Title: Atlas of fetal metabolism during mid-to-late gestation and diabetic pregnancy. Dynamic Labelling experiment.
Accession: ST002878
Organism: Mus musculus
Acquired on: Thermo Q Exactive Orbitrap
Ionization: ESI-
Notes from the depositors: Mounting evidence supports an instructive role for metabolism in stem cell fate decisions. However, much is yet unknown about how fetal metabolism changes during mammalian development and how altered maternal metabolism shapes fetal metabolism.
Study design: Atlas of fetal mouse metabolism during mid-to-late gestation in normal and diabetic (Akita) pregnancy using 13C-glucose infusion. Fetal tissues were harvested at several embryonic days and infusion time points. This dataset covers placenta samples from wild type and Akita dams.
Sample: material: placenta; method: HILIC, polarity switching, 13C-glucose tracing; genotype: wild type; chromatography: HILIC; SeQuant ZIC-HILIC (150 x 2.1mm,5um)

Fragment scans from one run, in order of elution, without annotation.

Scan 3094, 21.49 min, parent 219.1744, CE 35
- Vs [over 50%]: 219.1745
- W [up to 4%]: 91.1857 58.9166

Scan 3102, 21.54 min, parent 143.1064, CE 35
- Vs [over 50%]: 143.1062
- M [4 to 15%]: 78.9986
- W [up to 4%]: 123.9826 82.9807 78.0642 78.0217 67.0834

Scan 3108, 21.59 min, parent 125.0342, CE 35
- Vs [over 50%]: 125.0345
- S [15 to 50%]: 103.9265
- M [4 to 15%]: 60.0776

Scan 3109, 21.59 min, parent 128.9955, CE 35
- Vs [over 50%]: 128.9955 68.9944 58.9925
- M [4 to 15%]: 85.0281

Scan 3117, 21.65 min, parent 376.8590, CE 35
- Vs [over 50%]: 376.8596
- S [15 to 50%]: 358.8474 336.8680 166.0525
- M [4 to 15%]: 182.8738 173.9604 131.0590 74.1003 69.0848

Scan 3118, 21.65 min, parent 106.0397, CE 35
- Vs [over 50%]: 106.0397
- S [15 to 50%]: 65.0130
- M [4 to 15%]: 64.0178 56.9676 55.9208

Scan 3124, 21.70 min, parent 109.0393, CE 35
- Vs [over 50%]: 68.0129
- S [15 to 50%]: 90.4499 84.4828 67.0287 65.5674 62.2671 61.3834 55.0375

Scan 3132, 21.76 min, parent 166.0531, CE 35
- Vs [over 50%]: 166.0531
- S [15 to 50%]: 79.9559
- W [up to 4%]: 80.9639

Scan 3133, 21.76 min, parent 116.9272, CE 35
- Vs [over 50%]: 116.9271
- S [15 to 50%]: 99.9244
- M [4 to 15%]: 73.0281
- W [up to 4%]: 95.8634 89.8980 60.9917

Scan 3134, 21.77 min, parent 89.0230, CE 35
- Vs [over 50%]: 89.0230
- M [4 to 15%]: 51.0768

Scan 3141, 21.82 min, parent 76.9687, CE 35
- Vs [over 50%]: 76.9686
- W [up to 4%]: 59.9659 58.9706

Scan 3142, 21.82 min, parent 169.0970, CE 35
- Vs [over 50%]: 169.0970
- M [4 to 15%]: 125.0958 71.0123
- W [up to 4%]: 83.9842

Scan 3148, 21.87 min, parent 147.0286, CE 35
- Vs [over 50%]: 147.0273 85.0278
- S [15 to 50%]: 136.9313 113.9185 78.9773 68.0174

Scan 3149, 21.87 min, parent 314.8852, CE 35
- Vs [over 50%]: 314.8846 296.8745
- M [4 to 15%]: 274.8917
- W [up to 4%]: 296.8405

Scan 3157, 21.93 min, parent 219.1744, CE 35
- Vs [over 50%]: 219.1745
- W [up to 4%]: 98.0006 69.9781

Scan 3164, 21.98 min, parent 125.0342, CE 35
- Vs [over 50%]: 125.0343
- S [15 to 50%]: 99.9244 67.0288

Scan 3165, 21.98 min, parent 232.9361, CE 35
- Vs [over 50%]: 214.9270

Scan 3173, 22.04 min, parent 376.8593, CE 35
- Vs [over 50%]: 376.8599
- S [15 to 50%]: 358.8455 336.8694 166.0532
- M [4 to 15%]: 367.8439 344.2826 299.9883 105.0788 78.0925

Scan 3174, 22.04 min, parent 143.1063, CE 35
- Vs [over 50%]: 143.1064
- M [4 to 15%]: 99.0435
- W [up to 4%]: 92.8851 91.0803

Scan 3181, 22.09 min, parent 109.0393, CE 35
- Vs [over 50%]: 68.0126
- S [15 to 50%]: 91.3369 65.4211 63.1604 52.9505

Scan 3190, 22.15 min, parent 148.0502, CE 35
- Vs [over 50%]: 144.1451 111.1427 99.7138 92.6124 89.7953 86.6014 82.4961 78.9817 61.7446 61.4908

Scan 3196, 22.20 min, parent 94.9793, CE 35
- Vs [over 50%]: 94.9793 76.9686

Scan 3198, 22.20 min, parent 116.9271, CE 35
- Vs [over 50%]: 116.9271
- S [15 to 50%]: 99.9243
- M [4 to 15%]: 73.0280
- W [up to 4%]: 60.9917

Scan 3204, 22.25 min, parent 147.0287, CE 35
- Vs [over 50%]: 147.0275 87.0073 85.0279
- S [15 to 50%]: 94.9675 50.9296

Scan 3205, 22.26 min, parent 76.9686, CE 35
- Vs [over 50%]: 76.9686
- W [up to 4%]: 58.9704

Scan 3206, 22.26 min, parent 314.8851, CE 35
- Vs [over 50%]: 314.8846 296.8744
- M [4 to 15%]: 274.8918
- W [up to 4%]: 296.8402

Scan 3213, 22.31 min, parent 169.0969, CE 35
- Vs [over 50%]: 169.0970
- M [4 to 15%]: 71.0124
- W [up to 4%]: 125.0951 104.9566 81.0353

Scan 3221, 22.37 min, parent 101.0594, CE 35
- Vs [over 50%]: 101.0594
- M [4 to 15%]: 56.9943
- W [up to 4%]: 60.9916

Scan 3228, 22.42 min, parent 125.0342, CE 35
- Vs [over 50%]: 125.0342
- S [15 to 50%]: 67.0288
- M [4 to 15%]: 73.0085 53.9692

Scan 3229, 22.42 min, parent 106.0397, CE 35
- Vs [over 50%]: 106.0397
- S [15 to 50%]: 65.0131
- M [4 to 15%]: 87.9239 64.0179
